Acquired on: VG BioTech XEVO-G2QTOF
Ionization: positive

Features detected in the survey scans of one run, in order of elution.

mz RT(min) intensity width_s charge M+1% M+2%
512.797 11.61 2.2e2 4 - - -
251.186 11.61 2.0e2 8 - - -
534.827 11.61 1.4e2 10 - - -
480.330 11.61 1.3e2 10 - - -
556.332 11.61 1.2e2 8 - - -
985.631 11.63 3.0e2 4 - - -
234.967 11.63 2.3e2 4 - - -
181.990 11.63 2.3e2 9 - - -
480.431 11.63 2.3e2 6 - - -
481.432 11.63 1.5e2 7 - - -
876.642 11.63 1.4e2 9 - - -
943.634 11.63 1.3e2 14 - - -
569.485 11.63 1.2e2 8 - - -
287.891 11.65 3.6e2 8 - - -
349.181 11.65 2.7e2 9 - - -
338.341 11.65 2.3e2 5 - - -
233.075 11.65 2.1e2 16 - - -
490.797 11.65 1.7e2 7 - - -
234.958 11.68 1.6e2 8 - - -
284.329 11.68 1.1e2 7 - - -
409.164 11.70 1.5e2 8 - - -
236.967 11.70 1.2e2 8 - - -
419.318 11.71 4.5e2 11 - - -
335.199 11.71 3.1e2 11 - - -
545.373 11.71 2.8e2 5 - - -
184.129 11.71 2.0e2 7 - - -
241.164 11.71 1.5e2 11 - - -
501.367 11.71 1.4e2 8 - - -
367.183 11.72 3.0e2 9 - - -
897.572 11.72 2.5e2 3 - - -
139.963 11.72 2.1e2 7 - - -
439.258 11.72 1.8e2 3 - - -
198.145 11.72 1.6e2 7 - - -
897.608 11.74 1.9e2 3 - - -
90.010 11.74 1.4e2 9 - - -
638.414 11.74 1.3e2 7 - - -
186.983 11.74 1.1e2 7 - - -
457.274 11.75 4.1e2 11 - - -
419.312 11.75 3.7e2 11 - - -
240.162 11.75 3.4e2 8 - - -
422.248 11.75 3.2e2 8 - - -
143.130 11.75 2.2e2 10 - - -
242.285 11.76 2.3e2 10 - - -
97.966 11.76 1.6e2 9 - - -
251.181 11.76 1.5e2 7 - - -
139.993 11.76 1.4e2 6 - - -
809.550 11.77 2.5e2 5 - - -
525.225 11.77 2.0e2 9 - - -
635.448 11.77 1.2e2 7 - - -
363.133 11.77 1.2e2 7 - - -
349.176 11.81 3.6e2 21 - - -
637.420 11.81 3.4e2 8 1 42 -
140.994 11.81 2.3e2 8 - - -
494.819 11.81 1.8e2 25 - - -
103.955 11.81 1.3e2 5 - - -
189.961 11.81 1.2e2 7 - - -
200.166 11.82 3.5e2 24 - - -
287.889 11.82 3.4e2 16 - - -
351.198 11.82 2.2e2 10 - - -
97.971 11.82 1.7e2 6 - - -
111.090 11.82 1.4e2 6 - - -
284.327 11.82 1.3e2 6 - - -
365.180 11.82 1.3e2 7 - - -
226.183 11.83 2.6e2 11 - - -
941.605 11.83 1.3e2 7 - - -
129.111 11.83 1.2e2 10 - - -
365.159 11.85 2.2e2 17 - - -
202.175 11.85 1.8e2 3 - - -
284.334 11.85 1.6e2 18 - - -
170.099 11.86 1.8e2 9 - - -
809.537 11.86 1.7e2 11 - - -
275.121 11.86 1.4e2 3 - - -
289.138 11.87 3.8e2 10 - - -
813.469 11.87 2.7e2 6 - - -
236.142 11.87 2.4e2 7 - - -
421.244 11.87 2.2e2 11 - - -
212.129 11.87 2.1e2 5 - - -
115.087 11.87 1.4e2 7 - - -
139.986 11.87 1.4e2 5 - - -
187.126 11.88 2.1e2 12 - - -
548.330 11.90 2.4e2 8 2 102 -
109.522 11.90 1.2e2 12 - - -
969.665 11.93 3.9e2 7 1 85 -
223.989 11.93 2.2e2 15 - - -
207.164 11.93 1.8e2 5 - - -
143.125 11.95 3.5e2 6 - - -
363.155 11.95 2.9e2 10 - - -
516.358 11.95 2.1e2 5 - - -
548.341 11.95 2.1e2 7 - - -
353.214 11.95 1.7e2 5 - - -
182.189 11.95 1.2e2 8 - - -
838.572 11.96 3.4e2 14 - - -
1014.672 11.96 2.3e2 7 1 49 -
353.204 11.96 1.4e2 10 - - -
159.965 11.96 1.2e2 8 - - -
504.310 11.97 4.3e2 12 2 76 -
289.143 11.97 4.2e2 4 - - -
794.559 11.97 2.7e2 7 1 73 -
1014.690 11.97 2.1e2 8 - - -
860.663 11.97 2.1e2 9 - - -
355.414 11.97 1.5e2 11 - - -
354.420 11.97 1.4e2 10 - - -
570.346 11.97 1.4e2 13 - - -
773.626 11.97 1.4e2 5 - - -
226.175 11.98 2.8e2 8 - - -
515.853 11.98 2.7e2 9 - - -
684.578 11.98 2.2e2 6 - - -
493.837 11.98 2.2e2 13 2 64 -
772.623 11.98 1.5e2 10 - - -
860.684 11.98 1.3e2 13 - - -
102.074 11.98 1.2e2 14 - - -
881.611 12.00 4.4e2 6 - - -
728.589 12.00 2.6e2 7 - - -
526.336 12.00 2.6e2 5 - - -
706.488 12.00 2.2e2 4 - - -
493.846 12.00 2.1e2 8 2 65 -
200.157 12.00 1.3e2 7 - - -
140.995 12.00 1.1e2 7 - - -
750.505 12.01 2.5e2 4 - - -
548.346 12.01 1.6e2 6 - - -
129.108 12.01 1.1e2 8 - - -
969.641 12.02 4.0e2 13 - - -
226.182 12.02 3.8e2 13 - - -
794.543 12.02 3.1e2 5 - - -
338.331 12.02 2.9e2 5 - - -
1013.686 12.02 2.1e2 4 - - -
482.297 12.02 2.0e2 6 - - -
494.803 12.02 1.7e2 7 - - -
354.408 12.03 3.4e2 28 - - -
640.534 12.03 3.0e2 7 - - -
351.202 12.03 1.9e2 5 - - -
661.488 12.03 1.7e2 8 - - -
282.908 12.03 1.7e2 6 - - -
142.958 12.03 1.6e2 4 - - -
139.963 12.03 1.5e2 17 - - -
143.118 12.03 1.2e2 15 - - -
422.307 12.07 1.3e2 20 - - -
485.358 12.08 3.5e2 4 - - -
365.167 12.08 2.5e2 7 - - -
154.989 12.08 2.1e2 5 - - -
242.277 12.08 1.3e2 11 - - -
367.175 12.08 1.2e2 6 - - -
661.472 12.09 4.4e2 9 - - -
486.362 12.09 2.0e2 6 - - -
233.078 12.09 1.7e2 15 - - -
142.096 12.09 1.5e2 13 - - -
552.477 12.09 1.5e2 7 - - -
925.648 12.09 1.5e2 5 - - -
124.085 12.10 2.1e2 9 - - -
236.144 12.11 1.4e2 9 - - -
437.199 12.11 1.2e2 9 - - -
504.301 12.11 1.1e2 7 - - -
109.022 12.13 3.0e2 10 - - -
363.157 12.13 1.8e2 10 - - -
254.152 12.14 3.2e2 16 - - -
200.168 12.14 3.0e2 7 - - -
154.992 12.14 2.2e2 8 - - -
98.512 12.14 2.1e2 25 - - -
185.121 12.14 1.8e2 4 - - -
369.198 12.14 1.5e2 8 - - -
284.332 12.14 1.3e2 5 - - -
429.235 12.16 1.6e2 5 - - -
254.156 12.17 2.6e2 12 - - -
351.191 12.17 2.1e2 18 - - -
235.183 12.17 1.5e2 15 - - -
88.510 12.17 1.2e2 9 - - -
240.164 12.20 2.2e2 13 - - -
111.092 12.20 1.5e2 6 - - -
275.125 12.20 1.3e2 9 - - -
410.201 12.20 1.3e2 9 - - -
466.350 12.20 1.1e2 5 - - -
153.140 12.21 3.1e2 9 - - -
354.412 12.21 3.1e2 5 - - -
186.984 12.21 2.6e2 4 - - -
198.150 12.21 1.7e2 10 - - -
202.179 12.21 1.7e2 18 - - -
130.155 12.22 2.2e2 7 - - -
207.161 12.22 2.0e2 8 - - -
184.989 12.24 4.4e2 5 - - -
236.966 12.24 3.2e2 6 - - -
391.283 12.24 1.6e2 15 - - -
111.520 12.24 1.3e2 12 - - -
182.187 12.25 2.0e2 8 - - -
275.129 12.25 1.7e2 7 - - -
129.110 12.25 1.2e2 18 - - -
240.156 12.26 3.7e2 5 - - -
184.130 12.26 3.3e2 9 - - -
235.179 12.26 2.4e2 16 - - -
429.241 12.26 1.6e2 4 - - -
149.024 12.26 1.3e2 17 - - -
251.186 12.27 2.2e2 29 - - -
393.217 12.27 1.7e2 10 - - -
104.102 12.27 1.2e2 5 - - -
142.958 12.28 1.8e2 8 - - -
321.128 12.28 1.2e2 11 - - -
112.017 12.30 4.1e2 9 - - -
143.124 12.30 3.0e2 20 - - -
154.988 12.30 1.4e2 5 - - -
231.097 12.33 1.5e2 6 - - -
198.153 12.33 1.4e2 10 - - -
